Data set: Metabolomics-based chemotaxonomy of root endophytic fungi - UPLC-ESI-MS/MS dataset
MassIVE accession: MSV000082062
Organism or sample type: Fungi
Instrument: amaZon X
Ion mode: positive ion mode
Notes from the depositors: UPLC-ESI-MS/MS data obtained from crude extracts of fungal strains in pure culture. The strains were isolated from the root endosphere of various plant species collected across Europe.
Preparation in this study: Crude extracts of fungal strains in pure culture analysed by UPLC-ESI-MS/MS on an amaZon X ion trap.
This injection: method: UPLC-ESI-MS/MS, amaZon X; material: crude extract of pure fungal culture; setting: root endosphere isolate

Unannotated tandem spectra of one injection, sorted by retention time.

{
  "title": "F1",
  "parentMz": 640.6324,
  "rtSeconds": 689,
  "peaks": [[196.0928, 100], [197.1054, 9], [210.1230, 4], [214.1285, 52], [215.1113, 7], [314.0717, 4], [427.2719, 34], [428.2107, 4], [445.1951, 3], [527.2760, 35], [528.3167, 16], [529.2421, 3], [612.3113, 20], [613.2661, 6]]
}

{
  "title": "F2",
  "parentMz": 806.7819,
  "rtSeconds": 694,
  "peaks": [[266.1450, 5], [267.1912, 2], [284.1205, 3], [384.1837, 52], [385.1869, 20], [386.1707, 3], [402.1756, 6], [545.2321, 28], [546.2373, 11], [547.2045, 3], [645.2790, 100], [646.2558, 58], [647.2621, 15], [787.2985, 2]]
}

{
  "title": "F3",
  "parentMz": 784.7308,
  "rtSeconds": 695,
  "peaks": [[234.1038, 13], [244.1180, 66], [245.1296, 6], [262.1081, 100], [263.1447, 14], [362.1710, 13], [495.1335, 9], [523.2448, 23], [524.1154, 5], [541.1603, 21], [542.0989, 5], [623.1984, 13], [756.2095, 7], [757.2950, 9]]
}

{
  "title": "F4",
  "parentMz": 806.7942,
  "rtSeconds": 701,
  "peaks": [[266.1342, 9], [284.1136, 2], [384.1597, 45], [385.1515, 12], [386.1460, 3], [402.0887, 3], [545.2035, 27], [546.1603, 11], [645.2504, 100], [646.2423, 47], [647.2568, 9], [787.3577, 2]]
}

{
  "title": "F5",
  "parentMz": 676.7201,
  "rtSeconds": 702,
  "peaks": [[218.1061, 5], [336.1702, 25], [337.1561, 3], [350.1852, 46], [351.2159, 13], [354.1317, 4], [368.1815, 7], [449.2523, 12], [450.1953, 3], [463.2553, 20], [464.2303, 5], [563.2554, 100], [564.2493, 35], [565.2548, 8]]
}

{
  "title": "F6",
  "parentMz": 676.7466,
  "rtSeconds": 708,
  "peaks": [[218.1271, 4], [336.1899, 24], [337.1536, 4], [350.1949, 45], [351.1841, 12], [352.1247, 3], [368.2374, 4], [449.2455, 11], [450.2548, 3], [463.2495, 20], [464.2441, 5], [563.2828, 100], [564.2890, 42], [565.2683, 7]]
}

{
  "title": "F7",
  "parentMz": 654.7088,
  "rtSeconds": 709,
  "peaks": [[196.1529, 100], [197.1402, 12], [210.1385, 75], [211.0910, 8], [214.0896, 57], [215.1481, 6], [228.1308, 42], [427.2476, 17], [441.2397, 34], [459.2082, 6], [541.2621, 51], [542.2468, 15], [626.3096, 30], [627.3077, 7]]
}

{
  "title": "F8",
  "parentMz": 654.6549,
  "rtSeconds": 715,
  "peaks": [[196.1327, 98], [197.1296, 15], [200.0633, 8], [210.1395, 100], [211.1368, 21], [214.1233, 57], [228.1230, 28], [427.2115, 21], [441.2458, 38], [459.1939, 8], [541.2518, 54], [542.2694, 25], [626.3257, 48], [627.2770, 18]]
}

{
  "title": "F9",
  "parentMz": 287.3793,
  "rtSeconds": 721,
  "peaks": [[135.1470, 7], [147.0907, 6], [161.1226, 19], [163.1183, 10], [173.1385, 9], [175.1300, 51], [176.0811, 6], [189.0846, 18], [199.1513, 6], [203.1433, 31], [213.1660, 9], [231.1532, 10], [269.1976, 100], [270.1799, 19]]
}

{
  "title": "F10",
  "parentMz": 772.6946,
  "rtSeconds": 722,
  "peaks": [[350.2037, 23], [384.1569, 52], [385.1903, 17], [435.2821, 16], [453.3012, 6], [511.2356, 23], [512.2544, 10], [545.1343, 6], [611.2650, 100], [612.2640, 44], [645.2484, 32], [646.2515, 18], [693.3972, 10], [725.3173, 8]]
}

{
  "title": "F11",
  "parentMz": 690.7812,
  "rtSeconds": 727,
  "peaks": [[232.1817, 6], [350.1887, 51], [351.2042, 16], [364.2165, 28], [365.2072, 10], [368.2011, 4], [463.2389, 21], [464.2648, 8], [477.2663, 10], [478.2686, 4], [563.2839, 5], [577.2700, 100], [578.2661, 47], [579.2679, 6]]
}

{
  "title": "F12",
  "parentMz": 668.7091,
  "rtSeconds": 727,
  "peaks": [[196.1156, 41], [210.1408, 100], [211.1273, 21], [214.1201, 30], [228.1387, 53], [229.1094, 7], [441.2473, 29], [442.3008, 9], [455.2795, 9], [459.1767, 5], [555.3228, 55], [556.2391, 18], [640.2895, 19], [641.3375, 9]]
}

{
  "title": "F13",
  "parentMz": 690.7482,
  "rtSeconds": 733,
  "peaks": [[232.0816, 4], [350.1695, 37], [351.2482, 9], [364.1744, 24], [365.1829, 5], [368.1454, 3], [463.2376, 13], [464.2523, 4], [477.2778, 10], [478.2791, 3], [577.2682, 100], [578.2563, 37], [579.2699, 9]]
}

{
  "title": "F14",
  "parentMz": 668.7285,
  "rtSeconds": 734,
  "peaks": [[196.1536, 29], [200.1638, 4], [210.1423, 100], [211.2234, 9], [214.1411, 29], [228.1575, 57], [441.2136, 22], [455.2567, 27], [458.9445, 5], [555.2743, 42], [556.3281, 9], [557.2892, 8], [640.3266, 28], [641.2725, 6]]
}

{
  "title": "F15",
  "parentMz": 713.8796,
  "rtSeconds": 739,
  "peaks": [[210.1553, 9], [228.1501, 4], [640.3477, 24], [641.3188, 7], [668.3671, 100], [669.3542, 46], [670.2914, 8], [694.3920, 2], [695.3558, 2], [696.4093, 49], [697.3662, 11]]
}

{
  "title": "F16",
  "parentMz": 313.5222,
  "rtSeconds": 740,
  "peaks": [[110.9629, 17], [123.1608, 59], [151.1036, 33], [165.2094, 17], [179.1571, 25], [187.0845, 16], [202.8343, 20], [221.1953, 45], [238.9115, 47], [239.2879, 33], [245.0543, 15], [257.1419, 100], [296.3031, 31], [297.0220, 25]]
}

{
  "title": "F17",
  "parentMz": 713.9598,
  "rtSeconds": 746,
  "peaks": [[210.1481, 7], [228.1902, 4], [555.3154, 3], [640.3781, 12], [668.3566, 100], [669.2851, 46], [670.3595, 8], [695.6135, 2], [696.3366, 24], [697.2463, 3]]
}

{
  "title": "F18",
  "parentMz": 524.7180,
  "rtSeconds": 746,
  "peaks": [[313.2933, 100], [314.3032, 21], [331.2233, 6], [357.7473, 7], [358.2414, 7], [359.2321, 100], [359.7099, 30], [360.1773, 56], [360.6844, 20], [361.1796, 7], [387.1102, 5], [461.2255, 4], [479.2900, 10], [481.2352, 6]]
}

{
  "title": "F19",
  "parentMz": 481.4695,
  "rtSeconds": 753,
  "peaks": [[192.0366, 6], [310.0712, 6], [355.1834, 100], [356.1975, 24], [357.2378, 18], [371.1745, 34], [407.1784, 14], [409.0573, 9], [437.0636, 7], [451.2383, 9], [462.2461, 6], [463.2309, 8], [464.2332, 5], [465.3185, 14]]
}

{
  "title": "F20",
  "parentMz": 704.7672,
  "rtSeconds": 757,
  "peaks": [[232.1399, 9], [350.2009, 11], [364.2052, 65], [365.1901, 22], [366.1616, 4], [382.1857, 6], [477.2669, 20], [478.3029, 10], [491.2475, 4], [577.2875, 15], [578.2972, 6], [591.2898, 100], [592.2960, 44], [593.2938, 10]]
}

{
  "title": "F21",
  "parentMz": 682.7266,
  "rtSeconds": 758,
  "peaks": [[196.1820, 5], [200.1446, 5], [210.1690, 100], [211.1351, 13], [224.1636, 10], [228.1721, 50], [229.1314, 6], [455.2820, 21], [456.2230, 9], [473.1310, 6], [569.2840, 31], [570.2800, 10], [654.3615, 16], [655.3493, 6]]
}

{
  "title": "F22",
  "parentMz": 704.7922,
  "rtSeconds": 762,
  "peaks": [[232.0855, 4], [233.1042, 3], [364.1571, 78], [365.1767, 19], [366.1449, 3], [382.1717, 5], [477.2620, 32], [478.2619, 9], [591.2617, 100], [592.2752, 39], [593.2947, 12], [660.2615, 3]]
}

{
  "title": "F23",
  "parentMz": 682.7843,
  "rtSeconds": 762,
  "peaks": [[200.1673, 6], [210.1245, 100], [211.1224, 17], [227.8414, 4], [228.1548, 53], [229.1712, 11], [342.3081, 3], [455.1916, 18], [456.2857, 4], [473.2133, 9], [569.2858, 32], [570.2576, 10], [654.2596, 18], [655.3177, 6]]
}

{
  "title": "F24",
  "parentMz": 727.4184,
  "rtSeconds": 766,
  "peaks": [[210.1528, 10], [228.1482, 5], [435.3277, 10], [436.3638, 4], [453.2965, 4], [455.2671, 2], [569.3838, 2], [654.3735, 2], [682.3484, 100], [683.3134, 32], [695.2915, 2], [707.2183, 2]]
}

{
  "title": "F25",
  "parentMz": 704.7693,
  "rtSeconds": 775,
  "peaks": [[210.2129, 2], [232.1444, 7], [250.1596, 3], [364.2043, 86], [365.1719, 18], [366.1329, 5], [382.2689, 8], [477.2629, 34], [478.2570, 14], [591.2787, 100], [592.2605, 39], [593.3108, 8], [660.4067, 2]]
}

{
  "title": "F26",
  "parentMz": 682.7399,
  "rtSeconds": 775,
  "peaks": [[200.0609, 4], [210.1394, 100], [211.1618, 15], [228.1206, 56], [229.1344, 9], [342.2175, 5], [455.2744, 26], [456.2827, 4], [473.0822, 7], [569.2906, 32], [570.2312, 11], [654.1453, 6], [654.3652, 16], [655.2643, 5]]
}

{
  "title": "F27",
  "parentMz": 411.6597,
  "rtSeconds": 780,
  "peaks": [[173.1315, 9], [175.1390, 6], [191.1136, 19], [192.1118, 3], [201.1300, 4], [213.1022, 4], [215.1460, 9], [231.1539, 5], [267.1797, 8], [309.2183, 4], [323.1901, 6], [393.3133, 100], [394.3026, 26], [395.2707, 6]]
}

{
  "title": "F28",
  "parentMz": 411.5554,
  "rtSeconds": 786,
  "peaks": [[173.1299, 5], [191.0609, 12], [215.1829, 7], [267.1432, 12], [269.1413, 8], [285.1061, 6], [309.1726, 6], [323.1669, 6], [327.1522, 5], [375.3033, 7], [392.3778, 5], [393.3020, 100], [394.2922, 28], [395.2390, 8]]
}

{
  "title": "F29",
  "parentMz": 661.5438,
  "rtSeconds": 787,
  "peaks": [[336.1422, 30], [337.1362, 4], [380.3222, 100], [381.3019, 26], [382.3488, 9], [449.1729, 9], [481.2527, 6], [549.2769, 42], [550.2578, 8], [551.2557, 5], [607.3447, 7], [643.2667, 6], [644.3290, 4], [659.4613, 7]]
}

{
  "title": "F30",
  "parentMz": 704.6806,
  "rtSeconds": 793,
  "peaks": [[232.1084, 11], [233.2238, 3], [350.1070, 3], [364.2037, 80], [365.2162, 20], [366.2194, 5], [382.2250, 4], [477.2701, 27], [478.2910, 10], [577.2678, 4], [591.2770, 100], [592.2769, 41], [593.3050, 7], [685.2305, 3]]
}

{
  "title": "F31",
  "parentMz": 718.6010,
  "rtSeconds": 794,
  "peaks": [[232.1337, 9], [364.2143, 58], [365.2201, 30], [378.2015, 35], [379.2516, 13], [382.1625, 5], [477.2025, 10], [491.2703, 34], [492.3029, 10], [591.2975, 57], [592.2777, 20], [605.3086, 100], [606.3037, 39], [607.3772, 9]]
}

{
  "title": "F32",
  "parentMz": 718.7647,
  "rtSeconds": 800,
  "peaks": [[232.1056, 9], [364.1625, 73], [365.1716, 18], [378.2160, 33], [379.2014, 8], [477.2304, 13], [478.2346, 6], [491.2553, 34], [492.2830, 11], [591.2933, 55], [592.2615, 21], [605.2986, 100], [606.2844, 42], [607.3184, 11]]
}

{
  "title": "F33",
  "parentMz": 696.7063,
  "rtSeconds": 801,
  "peaks": [[210.1492, 100], [211.1349, 13], [224.1217, 49], [225.1522, 10], [228.1483, 64], [242.1070, 17], [455.3655, 13], [469.2976, 22], [569.5249, 7], [583.1787, 13], [584.3189, 12], [649.2542, 6], [668.4219, 8], [669.3149, 12]]
}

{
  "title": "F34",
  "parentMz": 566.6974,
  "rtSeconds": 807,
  "peaks": [[341.3499, 67], [342.3120, 13], [343.3259, 2], [359.3154, 3], [385.7966, 8], [386.3031, 4], [387.2638, 100], [387.7575, 33], [388.2236, 42], [388.7263, 14], [389.1890, 4], [415.2145, 4], [507.2307, 5], [509.2010, 2]]
}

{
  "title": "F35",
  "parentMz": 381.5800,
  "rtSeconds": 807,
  "peaks": [[179.1753, 11], [196.0217, 72], [238.1161, 23], [253.0523, 22], [268.1781, 64], [287.2292, 3], [313.2403, 52], [323.2705, 17], [329.2598, 46], [340.3340, 42], [363.0706, 100], [377.2546, 92]]
}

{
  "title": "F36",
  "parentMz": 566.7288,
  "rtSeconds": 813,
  "peaks": [[341.2859, 67], [342.2893, 12], [357.3983, 2], [359.2205, 3], [385.6770, 3], [386.2557, 6], [387.2349, 100], [387.7441, 21], [388.2221, 31], [388.7163, 15], [389.2439, 5], [415.1580, 5], [507.1455, 3], [509.2508, 3]]
}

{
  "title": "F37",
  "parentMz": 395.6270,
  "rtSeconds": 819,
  "peaks": [[237.1674, 9], [241.1811, 14], [251.1916, 30], [253.1865, 10], [269.1802, 45], [271.1712, 14], [293.1856, 42], [294.1903, 10], [307.1826, 15], [311.2276, 97], [312.2029, 20], [325.2082, 14], [377.2731, 100], [378.3026, 29]]
}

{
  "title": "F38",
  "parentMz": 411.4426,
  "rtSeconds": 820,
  "peaks": [[190.0355, 30], [191.1599, 16], [241.1138, 13], [251.1765, 18], [267.1227, 18], [283.1350, 29], [285.1253, 38], [287.1694, 21], [325.2848, 14], [326.1439, 23], [375.2373, 14], [392.3156, 40], [393.2665, 100], [394.2738, 24]]
}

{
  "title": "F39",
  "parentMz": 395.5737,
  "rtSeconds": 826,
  "peaks": [[241.1538, 7], [251.1693, 19], [253.1642, 7], [269.1773, 32], [271.1747, 12], [293.2002, 29], [294.2734, 8], [307.1973, 16], [311.1921, 100], [312.1868, 14], [325.2242, 13], [335.2284, 7], [377.3011, 73], [378.3017, 24]]
}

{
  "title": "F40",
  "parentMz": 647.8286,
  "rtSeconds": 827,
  "peaks": [[235.0446, 8], [273.1417, 6], [291.0919, 16], [329.1499, 12], [347.1601, 17], [385.1918, 28], [386.1206, 5], [441.2495, 100], [442.2523, 32], [443.2496, 4], [535.2411, 5], [536.4150, 5], [591.3400, 44], [592.3669, 18]]
}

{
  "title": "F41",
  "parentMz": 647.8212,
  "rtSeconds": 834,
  "peaks": [[235.0262, 9], [291.0942, 9], [329.1553, 13], [347.1807, 15], [385.2163, 30], [386.2469, 7], [423.1827, 5], [441.2508, 100], [442.2187, 30], [479.2643, 5], [535.2474, 5], [591.3308, 44], [592.3414, 15], [613.3022, 9]]
}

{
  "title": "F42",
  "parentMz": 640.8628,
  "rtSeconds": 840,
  "peaks": [[196.1138, 21], [214.0950, 11], [255.2534, 3], [283.2474, 100], [284.2563, 20], [311.3096, 6], [312.2343, 5], [427.2370, 6], [452.3128, 4], [527.2344, 8], [581.4001, 5], [595.3223, 6], [597.2742, 3], [598.4141, 4]]
}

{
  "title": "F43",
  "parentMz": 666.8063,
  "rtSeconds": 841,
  "peaks": [[283.2742, 100], [296.3052, 24], [309.2926, 96], [310.2706, 23], [326.3524, 18], [608.2695, 26], [609.3395, 35], [629.4585, 26], [631.3533, 31], [632.3719, 27], [649.6169, 91], [650.6152, 30], [664.4037, 58], [664.8913, 50]]
}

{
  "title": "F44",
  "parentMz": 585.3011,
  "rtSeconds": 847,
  "peaks": [[181.0529, 15], [195.0206, 20], [253.0029, 15], [354.1774, 13], [355.2102, 69], [356.2556, 13], [397.2212, 26], [439.1498, 18], [457.0968, 15], [467.2339, 100], [468.2277, 42], [481.2183, 80], [482.2755, 26], [483.2635, 28]]
}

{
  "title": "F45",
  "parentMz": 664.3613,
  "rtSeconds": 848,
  "peaks": [[336.1067, 10], [431.2607, 10], [449.2407, 8], [528.1786, 6], [549.2795, 14], [550.2733, 12], [551.2543, 29], [552.3610, 17], [607.3388, 49], [608.3196, 18], [620.3215, 10], [653.3205, 11], [653.8237, 14], [662.3248, 100]]
}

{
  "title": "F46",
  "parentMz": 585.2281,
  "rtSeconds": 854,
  "peaks": [[296.3610, 39], [354.1926, 37], [355.1856, 100], [357.1385, 44], [397.1154, 65], [397.2975, 48], [457.1796, 72], [467.2393, 41], [469.3220, 53], [473.2675, 48], [481.2693, 38], [525.3127, 65], [567.3754, 55], [583.3553, 68]]
}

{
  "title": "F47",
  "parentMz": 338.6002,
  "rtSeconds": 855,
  "peaks": [[121.1182, 9], [149.1602, 11], [163.1466, 10], [177.1338, 9], [191.1806, 8], [205.1375, 10], [240.2432, 10], [247.2621, 7], [254.2007, 7], [282.2717, 7], [303.2711, 79], [304.3366, 23], [321.3052, 100], [322.2966, 25]]
}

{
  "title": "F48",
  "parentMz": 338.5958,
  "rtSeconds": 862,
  "peaks": [[123.1489, 7], [125.1568, 7], [149.1960, 9], [177.2023, 8], [188.9915, 10], [205.1011, 14], [233.1427, 7], [254.3032, 13], [267.0674, 12], [303.2584, 93], [304.3222, 10], [319.1902, 7], [321.2749, 100], [322.3531, 13]]
}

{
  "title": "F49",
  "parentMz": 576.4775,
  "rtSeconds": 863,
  "peaks": [[265.3199, 56], [291.2291, 47], [313.3191, 41], [372.2067, 42], [393.1556, 67], [434.3882, 49], [475.3585, 50], [517.3670, 100], [529.3254, 63], [531.2427, 58], [557.3418, 80], [558.3778, 91], [559.3027, 78], [574.3521, 46]]
}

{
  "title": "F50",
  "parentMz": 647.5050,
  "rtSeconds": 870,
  "peaks": [[263.0754, 17], [285.1035, 7], [385.2206, 9], [419.1597, 48], [420.1667, 11], [441.2943, 24], [513.2808, 66], [514.3171, 12], [527.3569, 100], [528.3595, 36], [567.2847, 8], [591.2996, 10], [644.6205, 9], [645.3494, 40]]
}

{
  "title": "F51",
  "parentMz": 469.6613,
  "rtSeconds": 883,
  "peaks": [[270.2245, 100], [282.2720, 35], [314.3658, 41], [321.1469, 36], [326.2175, 37], [338.8539, 52], [359.3655, 38], [393.6780, 33], [397.3188, 51], [421.1783, 38], [423.1882, 40], [448.4282, 38], [450.5494, 49], [452.3295, 57]]
}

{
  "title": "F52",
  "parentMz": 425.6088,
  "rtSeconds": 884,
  "peaks": [[119.0533, 31], [167.0218, 28], [185.0527, 35], [206.9907, 26], [326.0530, 32], [339.0757, 57], [341.9604, 35], [367.3360, 37], [382.1866, 43], [384.2408, 30], [391.2723, 24], [407.1895, 100], [408.3018, 32], [410.0011, 54]]
}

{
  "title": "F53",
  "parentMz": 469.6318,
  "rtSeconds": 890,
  "peaks": [[239.1295, 52], [283.1370, 100], [300.1189, 45], [335.1891, 58], [351.1544, 45], [365.2748, 81], [368.3290, 52], [397.1711, 54], [425.2632, 62], [450.2827, 61], [450.7051, 54], [451.2178, 82], [452.1213, 53], [452.2921, 61]]
}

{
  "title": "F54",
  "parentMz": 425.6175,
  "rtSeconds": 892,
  "peaks": [[231.1075, 14], [239.1916, 21], [244.2331, 54], [284.3384, 15], [365.2356, 21], [366.1620, 18], [367.2714, 17], [389.2878, 18], [402.6508, 16], [406.3627, 37], [407.3016, 91], [408.2875, 100], [409.2045, 45], [410.2706, 19]]
}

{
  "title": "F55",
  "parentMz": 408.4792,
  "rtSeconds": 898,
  "peaks": [[226.1737, 28], [240.1856, 16], [242.1691, 7], [268.1900, 29], [308.2597, 9], [350.2887, 100], [351.2853, 27], [364.2949, 30], [365.2817, 13], [366.3309, 83], [367.3365, 16], [380.2785, 30], [390.2716, 29], [391.2614, 12]]
}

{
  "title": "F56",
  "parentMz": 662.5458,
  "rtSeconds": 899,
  "peaks": [[218.1154, 8], [336.1740, 64], [337.1574, 14], [354.2227, 7], [449.2284, 26], [450.2617, 6], [481.2102, 4], [489.2899, 4], [495.3151, 3], [549.2874, 100], [550.2318, 32], [551.2988, 26], [607.2705, 32], [642.4579, 3]]
}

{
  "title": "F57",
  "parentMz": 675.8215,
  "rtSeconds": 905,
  "peaks": [[389.1422, 100], [390.0271, 12], [419.1475, 75], [420.1935, 14], [421.1143, 11], [463.2518, 16], [541.3280, 93], [542.3148, 33], [563.2407, 57], [564.2418, 18], [575.4594, 13], [645.2452, 13], [657.3472, 41], [658.4204, 30]]
}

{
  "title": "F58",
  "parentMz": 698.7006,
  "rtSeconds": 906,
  "peaks": [[383.2112, 6], [385.2723, 52], [386.3243, 8], [501.3341, 100], [502.3101, 39], [517.2657, 8], [518.9447, 5], [519.3335, 58], [520.3620, 17], [521.3991, 4], [652.7666, 9], [653.3781, 53], [654.1228, 11], [654.3807, 12]]
}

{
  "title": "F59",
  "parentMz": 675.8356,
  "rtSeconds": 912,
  "peaks": [[336.1439, 47], [350.1478, 52], [351.1482, 11], [389.1611, 12], [419.1301, 10], [463.2889, 37], [464.3004, 11], [541.3135, 17], [549.2596, 16], [550.2239, 9], [563.2665, 100], [564.2264, 32], [673.0490, 17], [673.4001, 41]]
}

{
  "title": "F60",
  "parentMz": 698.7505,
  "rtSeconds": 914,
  "peaks": [[385.2960, 28], [501.3024, 54], [502.3461, 15], [517.3838, 8], [519.3170, 34], [520.2538, 8], [533.2400, 7], [653.3408, 100], [654.2962, 98], [655.3413, 10], [692.1627, 19], [692.4656, 10], [693.4791, 10], [696.6447, 8]]
}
